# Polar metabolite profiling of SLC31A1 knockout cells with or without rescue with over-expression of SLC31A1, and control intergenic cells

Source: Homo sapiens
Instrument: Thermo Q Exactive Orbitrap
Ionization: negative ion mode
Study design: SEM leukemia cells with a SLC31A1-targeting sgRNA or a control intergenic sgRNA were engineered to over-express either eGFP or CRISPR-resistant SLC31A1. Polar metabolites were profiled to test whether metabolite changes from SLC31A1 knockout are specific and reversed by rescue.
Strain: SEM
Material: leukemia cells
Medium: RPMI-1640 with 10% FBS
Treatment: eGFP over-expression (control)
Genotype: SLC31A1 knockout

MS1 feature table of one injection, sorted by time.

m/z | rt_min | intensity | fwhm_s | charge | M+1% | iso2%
187.036 | 8.70 | 1.1e6 | 10 | - | - | -
261.073 | 8.70 | 9.5e5 | 8 | - | - | -
346.992 | 8.70 | 9.1e5 | 8 | - | - | -
188.025 | 8.70 | 7.4e5 | 10 | - | - | -
326.881 | 8.70 | 6.6e5 | 11 | - | - | -
422.954 | 8.70 | 6.3e5 | 10 | - | - | -
267.998 | 8.70 | 6.1e5 | 6 | - | - | -
287.953 | 8.70 | 6.0e5 | 6 | - | - | -
102.020 | 8.70 | 5.9e5 | 8 | - | - | -
126.020 | 8.70 | 5.6e5 | 10 | - | - | -
322.014 | 8.70 | 5.1e5 | 8 | - | - | -
388.984 | 8.70 | 4.7e5 | 6 | - | - | -
270.798 | 8.70 | 4.3e5 | 8 | - | - | -
318.978 | 8.70 | 3.8e5 | 6 | - | - | -
233.030 | 8.70 | 3.2e5 | 6 | - | - | -
259.046 | 8.70 | 3.1e5 | 8 | - | - | -
394.931 | 8.70 | 3.1e5 | 10 | - | - | -
370.992 | 8.70 | 3.0e5 | 10 | - | - | -
321.047 | 8.72 | 1.4e6 | 19 | - | - | -
371.987 | 8.72 | 9.4e5 | 10 | 1 | 29 | -
313.969 | 8.72 | 6.2e5 | 12 | - | - | -
394.945 | 8.72 | 6.0e5 | 6 | - | - | -
440.964 | 8.72 | 3.2e5 | 6 | - | - | -
294.010 | 8.73 | 3.6e6 | 8 | 1 | 7 | -
326.065 | 8.73 | 2.3e6 | 9 | 1 | 5 | 38
283.959 | 8.73 | 2.2e6 | 10 | 1 | 13 | 84
193.035 | 8.73 | 2.1e6 | 13 | - | - | -
134.865 | 8.73 | 1.9e6 | 22 | - | - | -
235.992 | 8.73 | 1.8e6 | 12 | - | - | -
253.056 | 8.73 | 1.6e6 | 15 | - | - | -
283.030 | 8.73 | 1.4e6 | 13 | - | - | -
100.041 | 8.73 | 1.4e6 | 11 | - | - | -
189.052 | 8.73 | 1.3e6 | 14 | - | - | -
394.938 | 8.73 | 1.2e6 | 19 | - | - | -
332.916 | 8.73 | 1.2e6 | 14 | 1 | 7 | -
361.008 | 8.73 | 1.0e6 | 13 | - | - | -
235.057 | 8.73 | 9.9e5 | 8 | - | - | -
192.040 | 8.73 | 9.5e5 | 11 | - | - | -
183.013 | 8.73 | 9.4e5 | 21 | - | - | -
216.051 | 8.73 | 9.1e5 | 17 | - | - | -
313.909 | 8.73 | 9.1e5 | 14 | - | - | -
195.906 | 8.73 | 9.1e5 | 11 | - | - | -
199.954 | 8.73 | 8.7e5 | 14 | - | - | -
159.011 | 8.73 | 8.7e5 | 11 | - | - | -
345.977 | 8.73 | 8.2e5 | 8 | - | - | -
198.017 | 8.73 | 7.0e5 | 11 | - | - | -
792.936 | 8.73 | 6.8e5 | 13 | - | - | -
358.972 | 8.73 | 6.3e5 | 7 | - | - | -
173.057 | 8.73 | 5.9e5 | 13 | - | - | -
311.006 | 8.73 | 5.3e5 | 10 | - | - | -
339.057 | 8.73 | 4.4e5 | 6 | - | - | -
206.031 | 8.73 | 4.2e5 | 10 | - | - | -
345.995 | 8.73 | 4.1e5 | 8 | - | - | -
150.887 | 8.73 | 4.0e5 | 11 | - | - | -
130.957 | 8.73 | 4.0e5 | 6 | - | - | -
310.009 | 8.73 | 3.5e5 | 5 | - | - | -
276.017 | 8.73 | 3.4e5 | 6 | - | - | -
421.957 | 8.73 | 3.1e5 | 6 | - | - | -
416.947 | 8.74 | 8.9e5 | 8 | - | - | -
280.995 | 8.74 | 3.1e5 | 10 | - | - | -
115.004 | 8.75 | 3.5e6 | 22 | - | - | -
128.892 | 8.75 | 2.9e6 | 16 | 1 | 15 | 93
258.921 | 8.75 | 2.0e6 | 14 | - | - | -
185.987 | 8.75 | 1.9e6 | 19 | - | - | -
204.051 | 8.75 | 1.7e6 | 13 | - | - | -
276.932 | 8.75 | 1.6e6 | 10 | - | - | -
206.067 | 8.75 | 1.3e6 | 16 | - | - | -
130.015 | 8.75 | 1.3e6 | 17 | - | - | -
132.886 | 8.75 | 1.2e6 | 14 | - | - | -
311.912 | 8.75 | 1.0e6 | 14 | - | - | -
293.013 | 8.75 | 1.0e6 | 8 | - | - | -
171.041 | 8.75 | 9.5e5 | 11 | - | - | -
96.922 | 8.75 | 8.9e5 | 16 | - | - | -
346.879 | 8.75 | 8.3e5 | 11 | - | - | -
226.012 | 8.75 | 8.2e5 | 8 | - | - | -
172.025 | 8.75 | 7.8e5 | 17 | - | - | -
363.997 | 8.75 | 7.4e5 | 17 | - | - | -
219.062 | 8.75 | 7.0e5 | 14 | - | - | -
329.923 | 8.75 | 6.9e5 | 16 | - | - | -
247.994 | 8.75 | 6.8e5 | 8 | - | - | -
286.003 | 8.75 | 6.8e5 | 8 | - | - | -
118.015 | 8.75 | 6.7e5 | 13 | - | - | -
178.036 | 8.75 | 6.3e5 | 8 | - | - | -
116.035 | 8.75 | 5.8e5 | 19 | - | - | -
203.067 | 8.75 | 5.7e5 | 16 | - | - | -
275.935 | 8.75 | 5.6e5 | 4 | - | - | -
395.000 | 8.75 | 5.2e5 | 11 | - | - | -
180.991 | 8.75 | 5.2e5 | 10 | - | - | -
245.971 | 8.75 | 5.2e5 | 19 | - | - | -
144.030 | 8.75 | 4.9e5 | 16 | - | - | -
244.046 | 8.75 | 4.2e5 | 5 | - | - | -
202.029 | 8.75 | 3.8e5 | 11 | - | - | -
380.906 | 8.75 | 3.4e5 | 8 | - | - | -
233.078 | 8.75 | 3.4e5 | 5 | - | - | -
245.015 | 8.75 | 3.1e5 | 10 | - | - | -
389.053 | 8.75 | 3.0e5 | 6 | - | - | -
312.909 | 8.77 | 3.7e6 | 14 | - | - | -
252.942 | 8.77 | 2.6e6 | 14 | - | - | -
330.919 | 8.77 | 2.5e6 | 16 | 1 | 32 | -
318.010 | 8.77 | 7.0e5 | 12 | - | - | -
396.865 | 8.77 | 4.0e5 | 10 | - | - | -
319.007 | 8.78 | 2.3e6 | 14 | 1 | 20 | -
197.958 | 8.78 | 1.9e6 | 14 | - | - | -
314.906 | 8.78 | 1.8e6 | 13 | - | - | -
287.912 | 8.78 | 1.5e6 | 13 | 1 | 17 | -
364.890 | 8.78 | 1.4e6 | 10 | 1 | 26 | -
134.046 | 8.78 | 1.4e6 | 13 | - | - | -
254.939 | 8.78 | 1.2e6 | 13 | - | - | -
166.018 | 8.78 | 7.6e5 | 16 | - | - | -
292.892 | 8.78 | 7.1e5 | 7 | - | - | -
250.057 | 8.78 | 7.1e5 | 17 | - | - | -
152.996 | 8.78 | 6.1e5 | 8 | - | - | -
337.899 | 8.78 | 6.0e5 | 8 | - | - | -
257.925 | 8.78 | 5.3e5 | 15 | - | - | -
236.928 | 8.78 | 5.3e5 | 13 | - | - | -
282.033 | 8.78 | 5.2e5 | 11 | - | - | -
180.860 | 8.78 | 5.2e5 | 11 | - | - | -
253.942 | 8.78 | 5.1e5 | 14 | - | - | -
353.877 | 8.78 | 4.0e5 | 6 | - | - | -
113.025 | 8.78 | 3.4e5 | 6 | - | - | -
242.961 | 8.78 | 3.2e5 | 13 | - | - | -
398.956 | 8.78 | 3.2e5 | 19 | - | - | -
389.986 | 8.78 | 3.0e5 | 8 | - | - | -
258.073 | 8.80 | 3.3e5 | 6 | - | - | -
259.921 | 8.80 | 3.3e5 | 13 | - | - | -
336.899 | 8.81 | 1.6e6 | 14 | - | - | -
233.924 | 8.81 | 1.2e6 | 11 | - | - | -
211.931 | 8.81 | 1.2e6 | 14 | - | - | -
348.877 | 8.81 | 8.2e5 | 8 | - | - | -
251.945 | 8.81 | 7.8e5 | 13 | - | - | -
428.965 | 8.81 | 7.1e5 | 12 | 1 | 12 | 67
72.943 | 8.81 | 6.3e5 | 11 | - | - | -
174.041 | 8.81 | 6.1e5 | 16 | - | - | -
390.049 | 8.81 | 5.8e5 | 11 | - | - | -
351.877 | 8.81 | 5.6e5 | 6 | - | - | -
304.068 | 8.81 | 5.5e5 | 11 | - | - | -
272.883 | 8.81 | 5.5e5 | 12 | - | - | -
184.025 | 8.81 | 5.4e5 | 11 | - | - | -
200.951 | 8.81 | 5.4e5 | 11 | - | - | -
250.007 | 8.81 | 4.8e5 | 10 | - | - | -
185.004 | 8.81 | 4.7e5 | 10 | - | - | -
99.020 | 8.81 | 4.5e5 | 8 | - | - | -
269.901 | 8.81 | 4.3e5 | 10 | - | - | -
290.906 | 8.81 | 4.2e5 | 10 | - | - | -
310.971 | 8.82 | 6.2e5 | 8 | - | - | -
450.949 | 8.82 | 3.7e5 | 10 | - | - | -
268.902 | 8.83 | 2.1e6 | 12 | - | - | -
143.010 | 8.83 | 1.7e6 | 10 | - | - | -
310.902 | 8.83 | 1.3e6 | 8 | - | - | -
263.041 | 8.83 | 1.1e6 | 13 | - | - | -
146.046 | 8.83 | 1.1e6 | 14 | - | - | -
170.046 | 8.83 | 8.6e5 | 10 | - | - | -
236.078 | 8.83 | 8.4e5 | 16 | - | - | -
366.886 | 8.83 | 8.1e5 | 11 | - | - | -
245.030 | 8.83 | 6.3e5 | 13 | - | - | -
243.062 | 8.83 | 5.5e5 | 8 | - | - | -
226.039 | 8.83 | 5.3e5 | 13 | - | - | -
244.987 | 8.83 | 5.3e5 | 22 | - | - | -
371.975 | 8.83 | 4.2e5 | 10 | - | - | -
350.875 | 8.83 | 4.0e5 | 10 | - | - | -
335.902 | 8.83 | 3.9e5 | 11 | - | - | -
360.011 | 8.83 | 3.7e5 | 11 | - | - | -
229.083 | 8.83 | 3.3e5 | 11 | - | - | -
352.972 | 8.83 | 3.1e5 | 5 | - | - | -
260.918 | 8.83 | 3.0e5 | 5 | - | - | -
291.084 | 8.85 | 3.7e5 | 11 | - | - | -
409.987 | 8.85 | 3.2e5 | 8 | - | - | -
209.934 | 8.86 | 3.0e6 | 14 | 1 | 14 | -
294.994 | 8.86 | 2.3e6 | 10 | - | - | -
251.004 | 8.86 | 2.0e6 | 10 | - | - | -
166.835 | 8.86 | 2.0e6 | 11 | - | - | -
130.062 | 8.86 | 1.9e6 | 10 | - | - | -
372.971 | 8.86 | 1.5e6 | 8 | 1 | 18 | -
234.931 | 8.86 | 1.3e6 | 13 | - | - | -
154.947 | 8.86 | 1.2e6 | 14 | - | - | -
270.898 | 8.86 | 9.7e5 | 12 | - | - | -
168.832 | 8.86 | 9.5e5 | 13 | - | - | -
362.042 | 8.86 | 9.2e5 | 17 | - | - | -
212.928 | 8.86 | 8.8e5 | 14 | - | - | -
412.073 | 8.86 | 7.4e5 | 11 | - | - | -
354.877 | 8.86 | 7.0e5 | 10 | - | - | -
187.072 | 8.86 | 6.3e5 | 13 | - | - | -
329.029 | 8.86 | 6.3e5 | 10 | - | - | -
291.036 | 8.86 | 6.0e5 | 11 | - | - | -
103.999 | 8.86 | 5.9e5 | 6 | - | - | -
104.035 | 8.86 | 5.7e5 | 8 | - | - | -
398.968 | 8.86 | 5.6e5 | 21 | - | - | -
373.015 | 8.86 | 5.5e5 | 12 | - | - | -
352.876 | 8.86 | 5.4e5 | 8 | - | - | -
173.957 | 8.86 | 5.2e5 | 11 | - | - | -
290.052 | 8.86 | 3.9e5 | 8 | - | - | -
247.046 | 8.86 | 3.8e5 | 11 | - | - | -
83.014 | 8.86 | 3.7e5 | 6 | - | - | -
317.068 | 8.86 | 3.7e5 | 5 | - | - | -
277.931 | 8.86 | 3.3e5 | 10 | - | - | -
244.046 | 8.86 | 3.3e5 | 3 | - | - | -
318.064 | 8.88 | 1.1e6 | 8 | - | - | -
166.028 | 8.88 | 3.7e6 | 8 | - | - | -
132.868 | 8.88 | 3.3e6 | 30 | - | - | -
147.030 | 8.88 | 3.3e6 | 10 | - | - | -
